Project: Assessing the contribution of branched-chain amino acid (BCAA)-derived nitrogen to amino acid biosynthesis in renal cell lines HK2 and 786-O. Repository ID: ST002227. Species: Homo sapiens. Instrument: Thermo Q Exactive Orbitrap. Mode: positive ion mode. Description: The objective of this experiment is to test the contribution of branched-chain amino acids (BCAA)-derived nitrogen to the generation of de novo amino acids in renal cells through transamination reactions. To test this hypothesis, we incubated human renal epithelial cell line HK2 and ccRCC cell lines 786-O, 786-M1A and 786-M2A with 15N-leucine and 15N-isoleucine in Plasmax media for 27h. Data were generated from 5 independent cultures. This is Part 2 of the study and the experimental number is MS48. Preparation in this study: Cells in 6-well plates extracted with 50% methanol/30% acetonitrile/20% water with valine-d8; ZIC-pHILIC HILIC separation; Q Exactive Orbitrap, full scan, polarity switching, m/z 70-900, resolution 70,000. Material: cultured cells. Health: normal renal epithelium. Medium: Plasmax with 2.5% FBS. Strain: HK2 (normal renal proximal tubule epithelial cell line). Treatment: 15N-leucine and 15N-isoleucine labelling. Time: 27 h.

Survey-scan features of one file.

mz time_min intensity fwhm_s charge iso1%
137.070 13.82 7.9e8 6 - -
139.017 13.84 1.9e6 92 - -
138.068 13.86 5.9e6 9 - -
137.075 13.86 3.7e6 10 - -
369.248 13.88 1.6e6 15 1 23
137.070 13.91 9.2e8 13 1 0
138.074 13.91 7.0e7 18 1 3
137.066 13.95 1.1e7 9 - -
137.113 13.95 2.4e6 19 1 6
189.159 13.95 1.9e6 15 1 12
137.025 13.95 1.4e6 9 - -
137.028 13.95 1.3e6 10 - -
139.017 13.97 1.9e6 10 - -
137.080 13.99 1.8e6 16 - -
137.076 14.01 5.1e6 9 - -
111.116 14.03 1.7e6 14 - -
104.070 14.05 6.2e6 125 - -
133.097 14.29 5.3e6 18 1 5
116.070 14.29 3.5e6 20 1 6
136.061 14.29 3.5e6 5 - -
89.107 14.29 1.2e6 22 - -
161.128 14.46 3.8e6 17 1 8
144.101 14.48 1.2e6 16 1 7
146.165 14.52 1.4e6 211 - -
157.169 14.52 1.3e6 265 - -
322.076 14.68 5.6e6 10 1 9
234.076 14.70 6.4e6 16 1 7
246.180 14.81 7.5e6 14 1 12
147.112 15.22 7.3e6 14 1 7
130.086 15.24 3.4e6 14 1 6
89.107 15.37 2.7e6 60 - -
175.118 15.64 2.0e6 18 1 7
89.107 15.88 3.1e6 39 - -
218.185 16.28 1.8e6 57 - -
139.017 16.37 2.7e6 196 1 5
171.112 16.43 6.1e6 201 - -
331.001 16.43 3.9e6 405 - -
250.999 16.43 1.3e6 369 - -
328.010 16.43 1.3e6 404 - -
114.091 16.71 2.3e6 222 - -
111.116 16.95 2.6e6 202 - -
168.945 17.29 1.6e6 4 - -
212.032 17.38 1.8e6 19 1 6
202.921 17.38 1.7e6 33 - -
128.937 17.44 2.1e6 14 - -
464.881 17.48 1.1e7 16 1 6
212.935 17.48 5.0e6 19 1 2
274.934 17.48 2.3e6 20 - -
128.968 17.48 2.0e6 19 - -
319.902 17.48 1.5e6 16 - -
106.971 17.48 1.3e6 22 - -
380.873 17.50 1.9e7 15 1 3
402.881 17.50 1.8e7 16 1 5
446.844 17.50 1.2e7 15 1 5
632.845 17.50 7.7e6 15 1 11
358.891 17.50 5.6e6 16 1 4
716.827 17.50 5.6e6 13 1 11
508.845 17.50 5.5e6 15 1 7
314.901 17.50 5.5e6 16 1 5
592.827 17.50 4.9e6 14 1 9
614.808 17.50 3.5e6 15 1 11
358.917 17.50 2.9e6 19 1 6
720.772 17.50 1.6e6 13 - -
398.883 17.50 1.4e6 16 - -
340.880 17.52 3.4e7 16 1 4
252.927 17.52 1.3e7 19 1 3
486.863 17.52 1.1e7 15 1 6
548.863 17.52 8.9e6 15 1 8
570.845 17.52 8.8e6 14 1 8
552.808 17.52 6.7e6 13 1 8
486.837 17.52 6.5e6 15 1 7
654.827 17.52 6.1e6 14 1 12
144.927 17.52 5.5e6 5 - -
676.808 17.52 4.1e6 13 1 8
309.202 17.52 4.0e6 31 1 19
694.845 17.52 3.9e6 15 1 10
530.827 17.52 3.8e6 15 1 8
420.865 17.52 3.2e6 15 1 3
636.790 17.52 3.1e6 13 - -
658.772 17.52 2.7e6 11 1 6
738.808 17.52 2.4e6 14 1 14
354.894 17.52 2.3e6 15 - -
698.790 17.52 2.3e6 13 1 11
234.917 17.54 1.2e8 19 1 3
274.909 17.54 8.6e7 18 1 3
168.945 17.54 6.6e7 20 1 1
318.899 17.54 3.4e7 18 - -
296.917 17.54 2.0e7 19 1 4
380.899 17.54 1.3e7 16 1 5
424.863 17.54 1.2e7 15 1 5
208.938 17.54 1.1e7 18 1 1
526.881 17.54 9.5e6 16 1 8
610.863 17.54 4.1e6 15 1 9
592.800 17.54 2.3e6 14 - -
128.953 17.57 5.2e8 20 1 1
442.899 17.57 1.6e6 18 - -
78.955 17.63 2.1e6 6 - -
462.818 17.65 2.7e6 12 1 5
440.837 17.65 2.1e6 12 - -
648.818 17.65 1.9e6 10 1 9
